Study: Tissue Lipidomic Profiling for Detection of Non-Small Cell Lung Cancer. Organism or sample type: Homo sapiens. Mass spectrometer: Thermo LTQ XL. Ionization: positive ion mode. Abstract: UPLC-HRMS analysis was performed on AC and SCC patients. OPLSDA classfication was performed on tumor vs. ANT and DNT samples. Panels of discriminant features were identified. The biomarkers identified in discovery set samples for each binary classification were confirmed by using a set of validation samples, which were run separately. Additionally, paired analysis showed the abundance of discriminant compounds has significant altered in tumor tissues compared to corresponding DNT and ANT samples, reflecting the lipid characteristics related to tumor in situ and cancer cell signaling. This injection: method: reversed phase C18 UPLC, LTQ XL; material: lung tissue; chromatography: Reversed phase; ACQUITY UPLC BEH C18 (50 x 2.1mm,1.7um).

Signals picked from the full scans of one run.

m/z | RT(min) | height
118.0863 | 0.23 | 4.5e4
121.1225 | 0.28 | 5.6e4
406.3300 | 0.50 | 1.8e4
375.2623 | 0.54 | 3.5e4
749.5162 | 0.54 | 2.4e4
218.1393 | 0.54 | 1.5e4
429.1249 | 0.54 | 1.4e4
261.1320 | 0.58 | 8.2e4
287.2452 | 0.58 | 6.1e4
104.1115 | 0.58 | 5.6e4
393.2101 | 0.58 | 4.3e4
344.2285 | 0.58 | 2.5e4
104.1178 | 0.58 | 2.3e4
184.0948 | 0.58 | 2.3e4
104.1157 | 0.58 | 2.3e4
207.2076 | 0.58 | 2.1e4
388.2542 | 0.58 | 2.0e4
191.0409 | 0.58 | 1.9e4
169.9865 | 0.61 | 1.0e5
497.2361 | 0.61 | 9.4e4
104.1101 | 0.61 | 9.3e4
104.1122 | 0.61 | 9.2e4
104.1016 | 0.61 | 8.2e4
349.1841 | 0.61 | 8.2e4
148.0043 | 0.61 | 7.7e4
185.9604 | 0.61 | 7.6e4
541.2625 | 0.61 | 4.0e4
104.1135 | 0.61 | 3.9e4
169.0589 | 0.61 | 3.8e4
163.9783 | 0.61 | 3.7e4
232.8975 | 0.61 | 3.5e4
283.7539 | 0.61 | 3.4e4
190.9124 | 0.61 | 3.2e4
216.9235 | 0.61 | 2.5e4
176.0664 | 0.61 | 2.5e4
104.1170 | 0.61 | 2.5e4
130.1088 | 0.61 | 2.4e4
104.0966 | 0.61 | 2.4e4
121.9745 | 0.61 | 2.4e4
200.0689 | 0.61 | 2.3e4
